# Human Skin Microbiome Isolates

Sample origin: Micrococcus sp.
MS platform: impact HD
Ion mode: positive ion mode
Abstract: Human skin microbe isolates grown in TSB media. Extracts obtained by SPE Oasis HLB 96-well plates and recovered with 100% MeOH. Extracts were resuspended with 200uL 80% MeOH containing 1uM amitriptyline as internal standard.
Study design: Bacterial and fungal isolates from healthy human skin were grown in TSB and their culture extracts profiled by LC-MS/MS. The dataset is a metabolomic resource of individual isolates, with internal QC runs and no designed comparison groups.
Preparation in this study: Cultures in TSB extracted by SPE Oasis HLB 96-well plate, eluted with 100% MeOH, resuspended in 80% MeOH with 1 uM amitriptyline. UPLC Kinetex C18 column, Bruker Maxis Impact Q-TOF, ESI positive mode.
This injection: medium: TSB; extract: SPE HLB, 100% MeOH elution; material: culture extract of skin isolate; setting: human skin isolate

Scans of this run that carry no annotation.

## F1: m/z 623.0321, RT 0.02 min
289.930 7
331.943 12
351.951 8
393.962 22
413.969 13
415.966 15
455.982 20
457.979 6
475.989 22
477.985 39
540.004 100
541.007 9
558.016 36
623.032 85

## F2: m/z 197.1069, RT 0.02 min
70.026 42
98.026 27
98.943 10
111.996 12
124.083 39
124.989 11
132.930 13
141.110 11
150.943 15
153.039 19
154.048 100
155.052 8
169.109 22
197.106 31

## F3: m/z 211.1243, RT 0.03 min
70.026 47
86.059 17
98.026 42
110.026 12
114.060 40
116.981 18
122.993 41
134.995 33
138.099 77
153.041 13
154.049 100
155.128 17
183.125 26
211.123 63

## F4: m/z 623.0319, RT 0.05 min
289.929 6
331.943 10
351.950 8
393.963 21
413.971 13
415.965 13
455.982 19
457.978 7
475.988 21
477.985 35
540.003 100
541.006 9
558.014 31
623.031 83

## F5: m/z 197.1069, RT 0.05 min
70.026 38
98.025 28
98.942 11
124.082 36
132.929 9
141.112 12
150.943 14
153.039 20
154.048 100
155.051 8
165.011 7
169.110 29
180.079 10
197.108 29

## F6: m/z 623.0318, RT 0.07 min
289.930 6
331.942 12
351.949 10
393.963 24
413.971 14
415.966 14
455.982 20
457.978 7
475.989 23
477.985 39
540.003 100
541.006 8
558.015 31
623.032 81

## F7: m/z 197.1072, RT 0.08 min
70.026 49
72.043 20
98.026 29
98.941 17
100.042 12
124.083 61
124.988 12
132.930 13
141.111 16
150.945 14
153.039 16
154.047 100
169.110 21
197.106 38

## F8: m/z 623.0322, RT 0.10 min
289.929 6
331.943 11
351.949 10
393.963 23
413.970 13
415.966 14
455.982 21
457.979 6
475.989 24
477.985 37
540.004 100
541.008 9
558.014 35
623.032 83

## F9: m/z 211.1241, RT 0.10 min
70.026 67
86.061 17
92.985 16
98.026 41
114.061 20
116.981 14
122.993 46
134.994 14
138.100 81
153.040 13
154.048 100
155.128 21
183.126 48
211.124 71

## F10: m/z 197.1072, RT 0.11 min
70.026 38
98.027 19
98.941 8
100.042 12
124.082 40
124.989 14
132.929 13
141.111 10
150.941 9
153.040 15
154.047 100
169.109 27
180.079 9
197.107 22

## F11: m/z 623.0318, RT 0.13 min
289.928 6
331.943 13
351.950 7
393.962 22
413.969 13
415.966 13
455.983 18
457.980 6
475.989 21
477.985 36
540.004 100
541.006 10
558.015 32
623.031 85

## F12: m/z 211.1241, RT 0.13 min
70.026 51
86.061 19
98.026 45
104.980 23
114.060 32
116.982 18
122.994 43
134.995 38
138.099 79
153.041 12
154.048 100
155.128 27
183.127 35
211.124 93

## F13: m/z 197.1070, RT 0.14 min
70.027 35
72.042 14
98.026 26
98.941 16
100.042 9
124.081 49
124.988 11
132.930 10
141.110 11
150.942 14
153.039 35
154.048 100
169.108 37
197.107 36

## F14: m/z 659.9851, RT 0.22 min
175.095 18
177.039 8
191.055 100
192.058 11
200.019 8
207.032 19
219.064 52
235.040 20
315.177 7
359.153 17
360.153 8
365.093 8
387.163 13
427.144 12

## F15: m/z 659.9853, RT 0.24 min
175.096 36
191.055 68
207.030 65
219.063 51
235.038 97
410.171 34
430.197 35
515.247 64
529.273 73
569.301 82
585.276 100
593.267 60
656.329 35
657.317 52

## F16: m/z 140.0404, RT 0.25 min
64.999 6
77.001 47
81.007 8
91.019 81
92.022 9
93.035 24
94.007 7
95.015 27
102.013 10
103.021 100
104.024 14
105.011 16
121.034 61
122.037 8

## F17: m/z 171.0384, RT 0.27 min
70.026 24
83.025 6
84.045 14
93.011 8
98.026 5
99.059 4
100.044 9
110.038 23
111.040 5
123.025 7
134.030 11
155.034 8
171.038 100

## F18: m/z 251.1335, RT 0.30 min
70.026 4
98.026 13
110.039 42
122.066 3
125.041 22
166.036 3
166.109 4
167.093 42
178.111 13
194.107 13
195.091 100
196.094 4
251.134 7

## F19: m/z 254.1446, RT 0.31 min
70.026 4
98.026 13
110.039 3
122.066 4
125.041 24
166.109 4
167.093 44
168.096 3
194.107 15
195.091 100
196.094 7
254.144 10

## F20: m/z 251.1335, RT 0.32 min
70.026 4
98.026 14
110.039 44
122.066 4
125.041 23
166.036 4
166.109 5
167.093 45
178.110 14
194.107 16
195.091 100
196.094 4
223.136 3
251.133 8

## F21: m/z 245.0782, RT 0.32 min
70.026 6
84.008 6
84.045 5
86.060 3
110.039 5
125.041 52
153.076 11
181.074 100
182.078 7

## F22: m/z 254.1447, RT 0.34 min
70.026 4
98.026 12
110.039 3
122.067 4
125.041 23
166.109 5
167.093 45
168.097 3
194.107 15
195.091 100
196.094 7
254.145 10

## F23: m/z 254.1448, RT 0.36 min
70.026 4
98.026 13
122.066 4
125.041 23
166.109 4
167.093 46
168.097 3
194.107 16
195.091 100
196.095 7
254.145 11

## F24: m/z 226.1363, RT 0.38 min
70.026 16
84.045 18
99.058 7
112.044 10
125.041 100
127.057 9
138.100 7
153.040 8
154.048 56
181.110 19
183.126 7
209.108 92
211.124 11
226.136 7

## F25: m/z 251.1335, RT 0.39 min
70.026 4
98.026 14
110.039 18
122.066 4
125.041 24
166.109 6
167.093 50
178.110 6
194.107 20
195.091 100
196.095 4
251.133 3

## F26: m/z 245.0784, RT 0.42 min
70.026 4
84.008 3
84.045 4
110.039 6
125.041 52
153.076 14
181.074 100
182.077 6

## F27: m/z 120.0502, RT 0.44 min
64.999 6
77.001 39
91.019 57
92.024 8
95.015 19
102.014 7
103.021 100
104.025 14
105.013 14
106.014 4
118.035 13
120.050 17

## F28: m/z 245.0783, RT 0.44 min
70.026 4
84.008 4
84.044 3
110.039 4
125.041 51
153.076 15
181.074 100
182.077 6

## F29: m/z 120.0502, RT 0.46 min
77.001 28
80.997 4
91.019 42
92.024 4
95.015 12
102.014 8
103.021 100
104.022 6
105.013 14
118.034 12
120.049 9

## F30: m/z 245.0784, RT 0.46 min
70.026 4
84.008 3
110.039 3
125.041 51
153.076 14
181.074 100
182.077 6

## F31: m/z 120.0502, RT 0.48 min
77.001 48
78.006 4
80.996 4
91.019 56
92.023 4
95.014 13
102.013 13
103.021 100
104.024 9
105.011 11
118.034 5
120.050 24

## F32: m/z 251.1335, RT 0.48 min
70.026 4
82.016 4
83.024 4
93.010 4
98.026 10
110.039 69
125.041 21
166.036 5
167.093 30
178.110 19
194.107 6
195.091 100
223.136 4
251.133 10

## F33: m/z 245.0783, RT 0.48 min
70.026 3
125.041 46
153.076 12
181.074 100
182.077 7

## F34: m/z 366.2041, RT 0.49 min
110.039 100
111.042 6
120.050 20
138.038 7
156.051 10
166.036 59
166.060 7
178.110 21
190.112 8
223.136 18
234.106 30
235.102 26
251.133 31
253.113 9

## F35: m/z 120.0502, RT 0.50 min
64.999 8
77.001 37
78.006 3
80.997 5
91.019 61
92.022 4
93.034 6
95.015 16
102.013 13
103.021 100
104.024 11
105.013 12
118.034 18
120.050 19

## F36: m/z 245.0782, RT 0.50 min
70.026 3
125.041 42
153.076 11
181.074 100
182.077 7

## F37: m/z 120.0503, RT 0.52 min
77.001 40
91.019 51
92.021 5
93.031 5
95.015 15
102.014 5
103.021 100
104.020 9
105.012 17
117.029 3
118.035 12
120.049 14

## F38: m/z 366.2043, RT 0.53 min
86.061 7
110.039 100
111.042 7
120.050 9
138.038 7
156.051 12
166.036 61
178.111 23
190.112 9
223.136 17
234.106 32
235.102 27
251.134 29
253.113 8

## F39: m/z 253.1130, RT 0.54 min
82.016 6
83.024 8
93.010 7
98.026 7
110.039 100
111.042 5
125.041 11
136.034 5
166.037 5
167.093 18
178.110 22
195.091 46
196.095 8
251.134 12

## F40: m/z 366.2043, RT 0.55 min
105.037 34
110.039 100
120.050 10
136.047 20
156.051 11
166.036 56
178.110 22
181.074 64
182.077 10
203.082 20
223.136 20
234.105 25
235.102 25
251.133 26

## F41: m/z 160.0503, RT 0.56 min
115.023 23
117.027 17
130.036 100
131.041 9
132.052 26
142.037 6
143.045 30
158.034 4
160.050 38

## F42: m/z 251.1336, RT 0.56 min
82.015 6
83.024 6
93.010 6
95.026 4
110.039 100
120.050 5
125.042 5
166.035 8
167.094 8
178.110 30
195.091 23
223.137 8
234.105 6
251.133 21

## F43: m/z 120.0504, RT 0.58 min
77.001 49
78.003 3
79.017 50
80.020 5
91.020 11
95.015 26
102.016 5
103.021 96
104.023 13
105.012 20
105.037 100
106.041 15

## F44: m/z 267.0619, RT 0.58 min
70.027 16
84.045 18
86.060 14
98.026 25
105.037 33
107.016 22
110.040 64
130.973 16
136.047 14
166.099 15
183.126 76
203.057 22
211.124 100
267.061 20

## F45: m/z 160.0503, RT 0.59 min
115.023 20
117.027 17
130.036 100
131.041 9
132.052 24
142.037 7
143.045 31
158.034 4
160.050 34

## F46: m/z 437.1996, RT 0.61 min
70.026 19
86.061 6
110.039 32
136.047 75
137.051 10
147.049 5
156.051 37
201.102 5
203.082 100
204.085 12
207.092 22
230.097 8
235.098 6
244.111 11

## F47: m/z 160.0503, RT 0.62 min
115.023 22
117.026 17
130.036 100
131.042 8
132.052 24
142.038 6
143.046 28
158.034 4
160.050 37

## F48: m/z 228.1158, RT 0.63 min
70.026 6
85.004 22
86.061 12
96.046 10
110.040 3
113.003 8
113.076 58
124.046 3
141.074 100
142.077 4
169.073 16
181.074 4
211.087 15

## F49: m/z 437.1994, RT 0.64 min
70.026 18
86.060 5
110.039 28
136.047 75
137.051 9
156.051 35
156.111 4
203.082 100
204.084 13
207.092 20
230.095 6
235.095 6
244.112 4
435.226 4

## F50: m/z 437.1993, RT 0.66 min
70.026 17
86.061 4
110.039 25
136.048 75
137.051 9
156.051 30
156.112 3
201.102 4
203.082 100
204.084 11
207.092 21
208.096 3
230.095 5
235.097 5

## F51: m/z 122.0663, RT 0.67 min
77.001 41
79.017 43
95.014 18
103.021 76
104.025 7
105.012 13
105.037 100
106.041 8

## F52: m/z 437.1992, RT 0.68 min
70.026 23
86.061 8
110.039 30
136.048 86
137.050 9
156.051 38
156.112 4
203.082 100
204.085 12
207.093 21
208.095 4
230.094 7
235.096 5
435.227 3

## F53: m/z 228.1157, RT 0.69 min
70.026 7
84.045 4
85.004 21
86.061 12
96.047 11
110.039 4
113.003 9
113.076 61
114.079 3
124.046 4
141.074 100
142.077 4
169.072 15
211.087 14

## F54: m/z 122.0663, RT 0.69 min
77.001 38
78.005 4
79.017 48
80.020 3
95.015 16
103.021 87
104.025 5
105.012 14
105.037 100
106.041 9

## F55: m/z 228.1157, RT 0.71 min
70.026 7
84.044 6
85.004 32
86.061 18
96.047 15
113.003 10
113.076 66
124.046 4
141.075 100
142.077 4
169.073 17
211.087 15

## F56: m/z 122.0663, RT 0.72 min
77.001 43
78.005 3
79.017 36
80.997 3
95.015 15
103.021 69
104.026 5
105.012 17
105.037 100
106.040 6

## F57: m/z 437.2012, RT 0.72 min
70.026 19
86.061 14
110.039 77
136.048 76
137.052 9
156.051 100
156.112 11
157.054 9
203.082 98
204.086 13
207.093 17
230.095 14
235.098 10
437.207 25

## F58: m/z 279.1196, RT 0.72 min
70.026 7
84.044 5
91.019 25
110.039 4
116.039 25
118.035 4
119.018 23
120.051 10
121.053 4
136.047 100
137.050 5
175.062 4
251.079 4
260.131 4

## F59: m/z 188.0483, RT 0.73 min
91.019 25
115.023 42
116.029 7
117.027 20
118.034 100
119.038 6
128.020 5
142.037 27
143.045 73
144.053 23
146.033 29
170.035 10

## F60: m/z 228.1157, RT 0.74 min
70.026 4
84.044 4
85.004 25
86.061 10
96.047 11
113.004 10
113.076 62
124.046 4
141.075 100
142.078 5
169.073 15
211.087 17
